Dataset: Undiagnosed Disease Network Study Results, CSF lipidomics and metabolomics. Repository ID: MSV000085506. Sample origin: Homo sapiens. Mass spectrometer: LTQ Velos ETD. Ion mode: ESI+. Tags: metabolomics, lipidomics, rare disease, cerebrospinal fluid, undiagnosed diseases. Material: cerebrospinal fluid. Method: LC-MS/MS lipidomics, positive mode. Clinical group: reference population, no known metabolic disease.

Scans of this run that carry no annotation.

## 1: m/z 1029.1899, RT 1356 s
745.973/28
731.921/100
730.922/64
729.921/33
657.904/19
656.903/23
597.936/26
596.936/34
595.938/26
536.969/23
535.970/21
462.949/18
461.951/19
402.982/18
281.050/22
221.084/65
149.045/86
147.065/51

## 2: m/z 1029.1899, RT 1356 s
1012.113/19
1011.236/7
996.110/100
995.465/35
907.996/23
907.069/7

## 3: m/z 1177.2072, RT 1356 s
1162.036/4
1161.132/44
1160.231/8
1145.143/17
1143.786/5
1143.111/100
1129.173/47
1128.476/14
1055.300/12
1054.652/9
1041.133/29
1040.299/8
967.175/9
953.079/4

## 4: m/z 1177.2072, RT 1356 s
1160.144/55
1159.106/6
1143.999/16
1142.231/100
1141.557/23
1128.158/73
1127.187/5
1054.149/24
1040.098/36
1039.006/4
966.136/14
952.059/5

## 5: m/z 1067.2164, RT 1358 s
1049.769/19
1048.847/100
1018.862/38
1017.680/21
1009.867/24
1009.206/43
992.013/56
982.748/89
979.085/98
957.193/78
955.257/33
951.582/28
949.800/38
904.956/32
868.514/17
795.794/19
746.596/18
504.362/17

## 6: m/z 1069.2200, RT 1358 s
1053.062/48
1050.380/51
1040.615/59
1033.728/50
1009.358/72
984.397/20
981.117/100
965.237/16
962.560/52
749.537/37
684.925/27
500.311/43
265.086/15
221.247/47

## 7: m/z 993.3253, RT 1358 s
742.972/19
728.922/100
668.953/19
654.903/30
608.989/12
594.936/58
534.969/35
460.952/41
400.983/33
341.016/17
326.966/11
281.051/22
239.094/11
225.043/11
221.084/54
207.032/11
149.045/62
147.065/36

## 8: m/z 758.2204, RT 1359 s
475.003/6
429.089/15
415.037/47
359.029/30
355.070/39
344.977/9
341.018/70
326.966/13
299.062/41
285.010/8
281.051/100
266.999/8
239.095/9
225.043/19
221.084/43
207.032/13
149.045/41
147.066/25

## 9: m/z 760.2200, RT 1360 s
417.035/30
416.038/27
415.037/32
359.028/24
357.068/19
356.071/19
355.070/31
343.016/34
342.018/35
341.018/60
299.062/40
283.048/35
282.052/44
281.051/100
225.043/22
221.084/53
149.045/55
147.066/33

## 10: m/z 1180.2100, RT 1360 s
1163.269/49
1162.564/13
1147.133/29
1145.136/100
1143.915/6
1131.269/87
1130.599/39
1073.205/7
1057.206/22
1056.318/9
1043.169/93
1042.233/18
1041.229/14
969.228/18
968.121/6
955.087/11
953.028/6
881.084/5

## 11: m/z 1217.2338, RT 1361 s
1199.783/69
1182.422/25
1160.388/100
1157.638/23
1133.738/26
1130.167/81
1128.544/26
1112.882/39
1101.399/35
1085.850/53
1057.103/21
962.611/25
883.368/36
821.720/34
602.207/21
513.507/26
455.478/30
313.274/27

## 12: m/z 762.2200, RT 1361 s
418.034/35
417.034/57
357.067/43
356.070/32
344.016/39
343.015/83
342.018/53
341.018/46
301.059/47
300.062/33
299.061/43
284.049/34
283.048/98
282.051/75
281.051/100
221.084/67
149.045/91
147.065/51

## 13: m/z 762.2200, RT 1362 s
507.065/72
506.086/88
505.083/100
504.086/39
503.051/14
433.105/22
432.069/39
431.045/62
430.079/28
429.107/20
357.045/14
342.998/18
301.039/14
285.028/18
284.017/34
283.035/92
282.020/61
281.024/74

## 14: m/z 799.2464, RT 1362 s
701.992/5
670.373/6
669.822/5
632.384/5
581.995/5
561.426/6
506.086/5
347.764/5
318.258/5
310.050/5
219.011/5
203.835/5
184.073/100
158.854/5
125.000/6
113.920/4
102.892/4

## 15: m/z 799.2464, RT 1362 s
781.777/14
739.561/17
547.392/8
184.053/100

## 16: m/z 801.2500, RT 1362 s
782.976/23
774.513/5
758.760/4
743.944/8
548.363/13
430.261/6
417.435/4
268.064/5
198.119/32
185.156/5
184.016/100

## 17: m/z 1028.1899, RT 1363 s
744.970/26
730.922/100
729.922/30
728.927/26
670.949/16
656.903/25
596.936/29
595.941/20
594.937/23
536.968/21
534.967/15
462.950/17
460.950/20
400.982/24
281.051/25
221.084/57
149.045/76
147.065/43

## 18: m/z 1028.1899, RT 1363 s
1011.044/22
995.065/100
994.089/11
906.998/20
906.107/4

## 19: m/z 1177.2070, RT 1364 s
1161.230/12
1145.069/6
1143.886/5
1143.112/100
1141.945/8
1129.167/62
1128.098/9
1055.064/14
1041.207/41
1040.601/21
980.859/5
967.096/8
953.126/5

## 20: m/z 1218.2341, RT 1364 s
1201.923/39
1187.952/57
1159.970/29
1157.734/32
1132.007/45
1130.882/22
1127.894/100
1104.280/61
1069.966/48
1043.808/89
998.059/43
957.160/54
938.616/43
870.535/34
859.539/28
740.982/38
593.375/75
575.144/20

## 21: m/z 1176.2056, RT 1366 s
1160.202/17
1144.229/9
1142.234/100
1141.536/21
1128.017/51
1070.136/12
1053.897/14
1040.019/44
1039.135/5
966.035/5
965.289/5
951.965/6

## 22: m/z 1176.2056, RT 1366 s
1159.109/15
1143.279/15
1141.194/100
1139.898/6
1127.141/39
1069.137/8
1053.078/17
1039.079/52
965.067/12
951.117/9

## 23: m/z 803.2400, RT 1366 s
785.496/10
784.609/8
776.143/6
773.874/8
760.552/90
759.552/100
715.920/13
714.943/25
680.504/7
679.614/8
671.401/5
661.458/10
535.301/10
414.374/28
400.966/11
186.078/5
185.076/5
184.042/40

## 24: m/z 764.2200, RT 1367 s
419.031/43
361.024/26
359.063/29
357.070/33
345.013/41
344.015/39
343.014/70
301.059/38
285.045/43
284.049/48
283.048/100
282.051/39
281.051/42
223.081/43
221.084/29
151.041/39
149.045/56
147.065/32

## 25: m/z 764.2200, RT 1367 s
639.552/18
509.131/49
508.061/38
507.081/100
506.100/49
505.146/33
435.013/22
434.049/23
433.074/50
432.101/35
431.048/31
342.918/18
285.943/15
285.094/42
283.999/49
283.059/86
282.007/35
280.998/29

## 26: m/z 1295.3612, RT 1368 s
1261.233/100
1260.100/16
1259.186/8
505.149/7
504.160/6
503.209/17
447.197/7
445.161/5
431.151/14
430.014/15
429.055/21
371.141/7
357.125/14
356.061/10
355.052/20
342.110/9
341.167/9
281.136/6

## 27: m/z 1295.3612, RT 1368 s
1260.334/100
1259.697/53
1258.667/15
1244.316/5
1242.901/5
577.072/12
504.159/19
503.003/32
445.821/8
430.028/24
429.151/56
371.094/5
359.126/5
355.951/18
355.040/48
341.108/20
326.869/8
281.052/18

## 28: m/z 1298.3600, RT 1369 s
1263.472/100
1262.703/65
1261.626/13
1247.425/7
507.210/9
505.056/6
503.038/13
447.377/6
445.167/8
431.243/24
430.243/12
429.111/14
415.041/6
371.024/7
357.121/9
355.163/21
343.049/9
281.190/9

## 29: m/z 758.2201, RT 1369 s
475.003/6
429.088/14
415.036/45
359.028/30
355.070/39
344.976/9
341.017/72
326.965/12
299.062/41
285.009/7
281.051/100
266.999/8
239.095/10
225.043/18
221.084/47
207.032/13
149.045/44
147.066/28

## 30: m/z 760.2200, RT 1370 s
417.035/41
416.037/22
415.036/29
359.028/29
357.067/26
355.070/31
343.015/46
342.018/32
341.017/61
301.059/19
299.062/42
283.048/43
282.051/42
281.051/100
225.043/19
221.084/56
149.045/64
147.066/38

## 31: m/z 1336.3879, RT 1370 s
1318.810/18
1304.381/19
1301.301/43
1297.765/48
1284.903/44
1278.725/68
1277.174/10
1249.673/14
1248.126/100
1247.056/18
1173.910/53
1114.144/22
1104.792/39
877.885/29

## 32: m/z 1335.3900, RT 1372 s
1306.987/23
1300.042/13
1298.727/21
1290.087/27
1282.057/24
1277.734/25
1274.800/22
1247.161/100
1245.207/16
1194.230/55
1193.038/16
1158.766/17
1010.562/23
905.501/23
849.475/26
797.360/28
534.961/10
445.129/17

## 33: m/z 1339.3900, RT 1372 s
1254.544/5
1251.001/100
1204.466/6
1163.177/6
1162.031/11
892.851/7
661.495/10
449.026/19

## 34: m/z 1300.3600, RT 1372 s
1265.371/100
1264.536/54
1241.726/42
431.078/41
355.123/47

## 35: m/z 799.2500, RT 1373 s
781.671/26
739.742/6
658.833/4
547.276/5
184.018/100

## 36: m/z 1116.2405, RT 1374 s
1099.969/64
1098.493/6
1084.148/23
1082.258/12
1081.640/9
1068.136/100
1029.126/4
1010.156/7
1009.253/8
994.162/66
993.384/27
980.081/36
954.753/9
940.089/5
906.103/20
787.659/6
772.075/4

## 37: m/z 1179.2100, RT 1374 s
1162.129/100
1161.142/19
1146.274/24
1145.631/16
1144.131/68
1130.628/5
1129.971/81
1072.074/24
1070.995/5
1056.133/4
1042.084/52
1041.099/14
991.432/4
968.140/13
880.065/4
804.866/5
509.328/5
460.867/6

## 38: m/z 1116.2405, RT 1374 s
1099.204/41
1098.522/24
1083.329/26
1082.489/9
1080.976/28
1067.086/100
1027.988/9
1009.019/26
993.202/79
992.358/8
981.699/7
979.070/37
954.023/6
940.065/5
905.058/26
891.070/11
817.044/11
757.117/6

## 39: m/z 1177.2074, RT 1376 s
1161.193/100
1159.932/12
1145.077/11
1143.157/40
1129.184/64
1128.173/9
1115.536/5
1071.219/20
1062.677/6
1055.132/16
1040.852/17
1040.206/8
967.044/5
965.022/8
879.009/8
758.899/6
745.015/4
509.135/8

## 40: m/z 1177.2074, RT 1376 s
1160.125/100
1147.061/8
1144.032/23
1142.140/26
1140.742/7
1134.069/4
1127.967/87
1076.117/5
1070.050/20
1069.206/8
1059.633/5
1054.052/6
1039.936/54
986.805/5
966.176/6
965.098/6
877.899/5
509.206/7

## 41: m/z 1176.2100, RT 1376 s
1159.092/100
1158.026/9
1143.081/18
1141.023/29
1127.174/45
1087.824/7
1069.145/31
1053.083/24
1039.156/45
1038.441/5
964.902/10
951.074/13

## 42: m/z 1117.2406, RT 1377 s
1102.282/100
1101.552/68
1086.182/36
1084.263/59
1075.990/12
1070.285/99
1029.218/12
1012.041/44
996.307/91
995.664/48
994.468/15
982.208/81
981.303/29
980.097/19
908.066/47
820.187/21
806.021/10
493.215/12

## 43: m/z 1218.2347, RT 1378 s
1202.958/10
1189.486/23
1166.121/11
1160.389/7
1131.157/7
1105.082/5
1055.112/11
1053.216/10
968.311/7
915.747/7
857.465/8
821.102/6
594.019/14
593.299/100
575.241/9
574.265/6
573.286/39
552.225/4

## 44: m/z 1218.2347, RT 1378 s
1200.180/37
1187.275/26
1182.360/39
1167.802/32
1159.977/82
1142.187/26
1133.355/76
1130.101/56
1129.258/24
1114.641/31
1113.283/45
1103.522/36
1098.833/42
1042.367/34
947.533/28
577.032/30
573.309/100
490.392/30

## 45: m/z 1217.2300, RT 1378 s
1193.831/26
1181.261/34
1178.372/17
1166.822/16
1159.832/18
1158.856/24
1129.097/100
1113.664/18
1102.040/17
1054.220/16
1041.120/35
966.793/45
922.623/15
911.771/18
777.543/24
770.689/27
737.262/30
573.316/70

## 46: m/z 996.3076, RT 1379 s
429.088/10
415.037/5
371.100/5
359.028/26
355.070/100
341.017/55
299.061/17
285.009/28
281.051/40
266.999/29
225.043/9
223.063/11
221.084/5
207.032/6
149.045/12
147.065/7

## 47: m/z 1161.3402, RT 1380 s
1127.378/30
1113.049/100
1112.041/18
875.302/6
577.551/7
504.233/11
503.163/13
447.121/7
445.176/6
431.128/8
430.047/13
429.114/22
356.979/16
356.134/11
355.163/27
340.939/11
281.958/9
281.090/8

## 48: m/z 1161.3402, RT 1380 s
1128.305/6
1126.445/48
1112.441/100
1111.722/52
1109.989/8
1107.862/6
1095.628/7
503.168/18
493.077/5
446.364/10
445.154/9
430.218/15
429.161/32
371.117/8
356.081/31
355.081/33
281.220/15
268.039/9

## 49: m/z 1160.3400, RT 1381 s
1125.238/34
1111.060/100
1109.733/7
1071.889/4
651.102/7
577.044/7
502.970/20
429.049/54
355.065/40
341.012/15
281.063/14

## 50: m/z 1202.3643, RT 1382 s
1145.823/15
1118.679/82
1115.328/55
1041.214/100
907.115/54
897.142/13
837.571/99
727.172/72

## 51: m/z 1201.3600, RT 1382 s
1184.257/54
1183.436/8
1151.886/9
1142.627/32
1141.778/100
1138.270/32
1127.848/9
1116.363/33
1113.244/55
1110.622/46
1069.696/12
1024.920/10
870.817/24
839.719/77
838.873/37
836.899/12
835.680/23

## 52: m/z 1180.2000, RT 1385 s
1163.498/14
1149.949/29
1148.689/41
1145.091/90
1134.019/27
1132.195/30
1130.814/92
1120.822/56
1111.541/14
1093.719/51
1076.025/68
1072.998/100
1046.566/22
968.352/65
848.877/14

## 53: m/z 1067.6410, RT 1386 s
1011.580/19
955.517/100
899.455/87
843.393/62
787.332/12

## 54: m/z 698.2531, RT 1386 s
369.121/9
355.070/8
299.061/19
295.103/24
281.051/45
239.095/19
225.043/46
221.084/100
207.032/33
149.045/37
147.065/23

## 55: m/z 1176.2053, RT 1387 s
1159.874/8
1158.870/30
1142.334/40
1118.829/23
1092.766/25
1091.711/100
1090.776/22
1089.463/37
1070.033/8
1068.880/15
1054.202/17
950.698/10
816.849/9
739.730/11
657.557/8
574.509/12
503.109/10
417.432/9

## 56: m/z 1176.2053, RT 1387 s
1157.707/5
1141.206/9
1127.210/11
1091.632/50
1090.584/100
1087.999/16
1069.098/9
1053.169/6
1013.947/5

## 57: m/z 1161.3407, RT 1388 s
1113.320/100
1112.418/20
1111.527/32
1046.803/22
837.766/18
753.900/12
743.195/12
575.721/11
505.069/39
503.113/12
429.106/26
372.108/14
371.042/11
359.264/14
357.145/20
342.265/16
282.034/21
281.055/20

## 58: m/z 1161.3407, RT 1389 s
1123.373/9
1115.763/6
1113.787/6
1112.179/100
1072.626/8
1058.350/9
1055.211/9
812.148/20
810.591/6
603.838/13
504.178/9
503.218/9
446.236/6
428.901/26
355.029/19
345.086/6
342.068/7
299.895/6

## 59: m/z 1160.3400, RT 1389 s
1142.639/15
1125.325/66
1111.497/100
1110.727/10
1109.885/48
1095.370/15
1094.568/12
811.955/11
810.815/19
667.162/10
595.021/9
577.063/19
503.178/41
445.271/12
429.097/83
355.129/19
341.001/14
281.115/12

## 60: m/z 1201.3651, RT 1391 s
1185.062/13
1183.930/37
1144.956/18
1128.713/15
1114.171/100
1108.691/9
1107.795/9
1057.815/10
1026.148/16
952.286/12
947.413/20
868.889/10
836.845/22
809.766/18
806.908/15
804.003/10
538.802/11
401.017/11
